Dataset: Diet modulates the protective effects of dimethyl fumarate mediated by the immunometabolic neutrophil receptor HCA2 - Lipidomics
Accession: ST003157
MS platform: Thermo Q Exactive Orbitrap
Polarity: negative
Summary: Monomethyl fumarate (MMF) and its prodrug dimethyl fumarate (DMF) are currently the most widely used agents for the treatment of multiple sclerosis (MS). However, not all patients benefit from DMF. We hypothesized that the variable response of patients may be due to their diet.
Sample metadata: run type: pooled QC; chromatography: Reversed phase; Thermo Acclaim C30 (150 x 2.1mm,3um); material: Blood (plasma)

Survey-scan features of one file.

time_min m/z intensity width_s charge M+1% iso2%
28.85 702.877 3.7e4 14 - - -
28.99 1066.807 3.5e4 27 - - -
29.01 659.398 7.3e4 66 - - -
29.01 707.429 3.5e4 34 - - -
29.42 1037.826 5.5e4 17 - - -
29.42 976.847 4.2e4 38 - - -
29.51 1044.835 3.6e4 25 - - -
29.69 1095.819 3.6e4 21 - - -
29.82 1030.819 3.6e4 77 - - -
30.14 1217.778 3.7e4 31 - - -
30.24 799.870 5.1e4 18 - - -
30.43 983.789 3.7e4 72 - - -
30.56 679.397 4.7e4 13 - - -
31.13 1272.759 3.4e4 71 - - -
31.33 483.797 5.0e4 5 - - -
31.49 706.426 7.0e4 272 - - -
31.49 799.555 5.2e4 25 - - -
31.49 729.512 4.3e4 25 - - -
31.49 916.630 4.3e4 25 - - -
31.62 935.845 3.6e4 54 - - -
31.84 672.446 6.9e4 103 - - -
31.87 1022.798 3.4e4 17 - - -
31.89 684.747 3.4e4 40 - - -
31.98 743.492 7.5e4 265 - - -
31.98 789.526 4.0e4 327 - - -
31.98 790.522 3.6e4 352 - - -
31.98 1066.807 3.5e4 33 - - -
32.20 894.844 4.4e4 16 - - -
32.22 1472.735 4.1e4 161 - - -
32.53 1486.751 3.6e4 55 - - -
32.58 715.460 9.6e4 314 - - -
32.58 701.481 5.8e4 27 - - -
32.58 1258.743 4.4e4 70 - - -
32.60 997.829 4.9e4 161 - - -
32.63 1326.733 4.0e4 34 - - -
32.98 1215.803 3.7e4 48 - - -
33.03 634.889 3.4e4 24 - - -
33.11 1124.768 3.3e4 27 - - -
33.27 1296.804 3.7e4 7 - - -
33.60 935.845 4.8e4 20 - - -
33.60 784.572 3.6e4 89 - - -
33.69 1003.832 3.8e4 15 - - -
33.71 878.850 3.4e4 70 - - -
33.76 688.741 4.0e4 37 - - -
33.86 812.604 3.6e4 9 - - -
34.00 761.494 4.9e4 35 - - -
34.13 514.800 7.2e4 61 - - -
34.13 910.772 3.6e4 81 - - -
34.22 438.099 1.0e5 578 - - -
34.22 756.504 4.5e4 68 - - -
34.33 861.828 3.4e4 34 - - -
34.42 798.551 7.6e4 409 - - -
34.42 700.442 6.2e4 216 - - -
34.42 826.583 5.6e4 200 1 73 -
34.42 684.747 4.3e4 33 - - -
34.42 502.845 4.2e4 21 - - -
34.42 929.817 3.7e4 16 - - -
34.53 570.833 3.4e4 201 - - -
34.53 569.855 3.4e4 82 - - -
34.55 658.395 1.5e5 470 - - -
34.55 557.834 1.2e5 9 - - -
34.55 420.841 9.8e4 37 - - -
34.55 585.866 9.4e4 34 - - -
34.55 666.368 7.6e4 383 1 54 -
34.55 428.070 6.2e4 256 - - -
34.55 366.906 6.1e4 47 - - -
34.55 816.554 5.7e4 198 - - -
34.55 638.337 4.6e4 66 - - -
34.55 674.725 4.6e4 13 - - -
34.55 718.481 4.2e4 56 - - -
34.55 722.431 3.9e4 113 1 50 -
34.55 662.418 3.7e4 84 - - -
34.55 750.462 3.5e4 570 - - -
34.55 793.839 3.5e4 32 - - -
34.55 380.922 3.5e4 42 - - -
34.55 469.781 3.4e4 32 - - -
34.57 676.397 2.9e5 109 1 40 35
34.57 686.426 2.5e5 521 1 44 -
34.57 704.428 1.9e5 314 1 46 -
34.57 714.457 1.8e5 562 - - -
34.57 648.366 1.7e5 314 1 45 38
34.57 742.489 1.4e5 405 - - -
34.57 732.460 1.4e5 330 1 49 -
34.57 760.491 1.1e5 76 - - -
34.57 700.478 1.0e5 562 - - -
34.57 770.520 1.0e5 352 1 55 -
34.57 728.509 7.0e4 386 - - -
34.57 788.522 6.8e4 219 - - -
34.57 694.400 5.7e4 154 - - -
34.57 756.541 5.0e4 68 - - -
34.57 762.490 4.6e4 55 - - -
34.57 672.412 4.6e4 40 - - -
34.57 854.614 4.5e4 300 - - -
34.57 844.585 4.2e4 45 - - -
34.57 640.334 4.1e4 29 - - -
34.57 701.445 3.4e4 147 - - -
34.61 978.759 3.7e4 33 - - -
34.66 1201.785 3.7e4 51 - - -
34.66 908.860 3.4e4 9 - - -
34.68 690.449 5.5e4 141 - - -
34.75 1003.832 3.6e4 56 - - -
35.04 817.557 3.7e4 110 - - -
35.06 1139.807 4.2e4 9 - - -
35.06 1250.052 4.0e4 25 - - -
35.06 1215.801 3.5e4 9 - - -
35.39 734.458 5.3e4 425 - - -
35.39 1066.808 3.5e4 12 - - -
35.46 521.892 3.5e4 75 - - -
35.48 774.797 4.1e4 455 - - -
35.52 638.821 5.0e4 159 - - -
35.52 488.829 4.7e4 71 - - -
35.77 728.473 4.9e4 109 - - -
35.97 725.853 4.9e4 67 - - -
35.97 688.741 3.6e4 78 - - -
36.00 567.856 5.5e4 71 - - -
36.00 1066.808 3.4e4 21 - - -
36.08 1046.747 3.5e4 222 - - -
36.20 1105.813 3.5e4 15 - - -
36.33 793.839 3.6e4 87 - - -
36.42 711.840 6.0e4 564 - - -
36.55 855.617 3.4e4 74 - - -
36.64 571.850 1.3e5 7 - - -
36.64 366.869 1.1e5 8 - - -
36.64 500.785 6.8e4 13 - - -
36.64 670.732 5.2e4 13 - - -
36.66 352.854 1.3e5 8 - - -
36.66 551.785 4.9e4 5 - - -
36.66 503.882 4.2e4 18 - - -
36.69 1030.821 7.2e4 17 2 112 -
36.69 983.789 4.9e4 8 - - -
36.69 915.801 4.6e4 8 - - -
36.71 874.864 6.2e5 9 1 16 -
36.71 1010.839 5.9e5 9 1 10 -
36.71 1132.797 5.5e5 9 1 15 -
36.71 534.926 4.8e5 10 - - -
36.71 452.923 4.6e5 10 - - -
36.71 1078.826 4.6e5 9 - - -
36.71 1200.785 4.3e5 9 1 25 -
36.71 1037.825 3.8e5 9 - - -
36.71 1214.800 3.7e5 9 - - -
36.71 1146.814 3.6e5 9 1 34 -
36.71 1071.818 3.3e5 9 - - -
36.71 1282.788 3.1e5 9 1 30 -
36.71 1003.831 3.1e5 11 - - -
36.71 867.855 3.0e5 9 - - -
36.71 758.866 2.9e5 9 - - -
36.71 962.829 2.9e5 10 - - -
36.71 935.844 2.9e5 9 - - -
36.71 1030.815 2.8e5 10 - - -
36.71 1268.771 2.7e5 9 1 36 -
36.71 1105.812 2.7e5 11 1 32 -
36.71 1336.759 2.7e5 9 - - -
36.71 1486.748 2.6e5 9 - - -
36.71 826.854 2.6e5 9 - - -
36.71 1350.774 2.5e5 9 - - -
36.71 1404.745 2.4e5 9 1 35 34
36.71 969.837 2.4e5 9 - - -
36.71 765.875 2.3e5 9 - - -
36.71 894.842 2.2e5 9 - - -
36.71 1241.785 2.2e5 9 - - -
36.71 799.868 2.2e5 9 - - -
36.71 1173.800 2.2e5 7 - - -
36.71 901.849 2.1e5 9 - - -
36.71 1472.736 2.1e5 9 - - -
36.71 1180.808 2.1e5 7 - - -
36.71 833.861 2.1e5 10 - - -
36.71 976.845 1.8e5 11 - - -
36.71 1166.791 1.8e5 12 - - -
36.71 1098.802 1.8e5 13 - - -
36.71 1112.822 1.6e5 11 - - -
36.71 1540.720 1.6e5 10 - - -
36.71 1418.764 1.6e5 9 - - -
36.71 1044.833 1.5e5 9 - - -
36.71 820.892 1.5e5 9 - - -
36.71 1275.776 1.5e5 7 - - -
36.71 752.904 1.5e5 9 - - -
36.71 1316.778 1.5e5 7 - - -
36.71 697.887 1.5e5 9 - - -
36.71 1234.778 1.4e5 10 - - -
36.71 1248.793 1.4e5 13 - - -
36.71 888.880 1.4e5 10 - - -
36.71 458.001 1.3e5 12 - - -
36.71 1554.735 1.3e5 10 - - -
36.71 1024.855 1.3e5 9 - - -
36.71 731.882 1.1e5 9 - - -
36.71 1323.785 1.1e5 7 - - -
36.71 908.858 1.1e5 10 - - -
36.71 929.336 1.0e5 8 2 151 -
36.71 690.879 1.0e5 9 - - -
36.71 383.982 1.0e5 10 - - -
36.71 956.869 9.8e4 32 - - -
36.71 1378.758 9.0e4 9 - - -
36.71 1092.845 8.8e4 10 - - -
36.71 548.941 8.8e4 9 - - -
36.71 1208.795 8.6e4 10 - - -
36.71 840.870 8.2e4 9 - - -
36.71 1160.829 7.7e4 9 - - -
36.71 1228.818 7.6e4 10 - - -
36.71 1568.749 6.9e4 9 - - -
36.71 1425.763 6.9e4 7 - - -
36.71 1310.762 6.5e4 10 - - -
36.71 1296.798 6.3e4 10 - - -
36.71 1364.788 3.9e4 22 - - -
36.71 1305.764 3.5e4 13 - - -
36.78 850.903 7.3e4 14 - - -
36.78 782.915 6.8e4 14 - - -
36.78 772.882 5.6e4 12 - - -
36.78 1038.814 5.5e4 14 - - -
36.78 740.849 4.3e4 14 - - -
36.78 398.951 4.1e4 26 - - -
36.78 604.872 3.5e4 13 - - -
36.81 694.863 2.8e5 5 - - -
36.81 762.850 2.6e5 5 - - -
36.81 830.838 2.2e5 5 - - -
36.81 626.875 2.2e5 5 - - -
36.81 898.825 2.1e5 5 - - -
36.81 558.887 1.8e5 5 - - -
36.81 966.812 1.5e5 5 - - -
36.81 844.853 9.9e4 5 - - -
36.81 560.903 9.2e4 10 - - -
36.81 492.915 8.9e4 12 - - -
36.81 766.862 8.8e4 16 - - -
36.81 714.927 5.5e4 14 - - -
36.81 918.890 5.2e4 10 - - -
36.81 900.836 4.2e4 14 - - -
36.81 986.876 4.2e4 16 - - -
36.81 984.839 3.9e4 14 - - -
36.84 698.874 8.9e4 9 - - -
36.84 970.824 5.7e4 14 - - -
36.84 916.853 4.2e4 13 - - -
36.86 834.850 8.4e4 7 - - -
36.86 630.887 8.1e4 14 - - -
36.86 1023.874 5.7e4 8 - - -
36.86 887.897 4.8e4 10 - - -
36.86 712.890 4.5e4 9 - - -
36.86 1159.848 4.4e4 8 - - -
36.86 683.934 4.3e4 13 - - -
36.86 1227.836 3.5e4 7 - - -
36.86 1201.839 3.5e4 7 - - -
36.88 1091.860 4.7e4 7 - - -
36.88 955.886 4.4e4 8 - - -
36.90 751.921 4.6e4 11 - - -
36.90 819.909 3.7e4 11 - - -
36.93 547.959 5.1e4 25 - - -
36.93 615.946 4.8e4 10 - - -
36.93 344.006 3.7e4 11 - - -
36.95 469.783 4.1e5 10 1 11 -
36.95 483.798 4.0e5 10 - - -
36.95 500.786 2.2e5 10 - - -
36.95 674.727 2.1e5 7 - - -
36.95 514.802 1.8e5 10 - - -
36.95 352.854 1.8e5 14 - - -
36.95 497.814 1.7e5 10 - - -
36.95 688.743 1.5e5 7 - - -
36.95 366.870 1.4e5 14 - - -
36.95 498.786 1.3e5 10 - - -
36.95 512.802 1.1e5 10 - - -
36.95 571.851 1.0e5 7 - - -
36.95 502.781 8.6e4 10 - - -
36.95 557.835 8.0e4 7 - - -
36.95 516.797 6.8e4 10 - - -
36.95 528.817 6.2e4 7 - - -
36.95 553.805 5.5e4 12 - - -
36.95 585.866 4.9e4 10 - - -
36.95 366.907 4.9e4 10 1 23 -
36.95 380.886 4.1e4 10 - - -
36.95 539.789 4.1e4 10 - - -
36.95 526.817 3.5e4 10 - - -
37.03 413.793 1.0e5 14 - - -
37.03 670.734 9.3e4 10 - - -
37.03 465.788 8.8e4 11 - - -
37.03 479.804 7.9e4 12 - - -
37.03 656.719 6.5e4 10 - - -
37.03 684.750 5.9e4 15 - - -
37.03 543.783 5.1e4 6 - - -
37.03 420.842 3.4e4 14 - - -
37.25 469.784 5.1e4 8 - - -
37.27 483.800 5.2e4 7 - - -
37.73 469.783 5.3e4 7 - - -
37.73 483.799 4.9e4 7 - - -
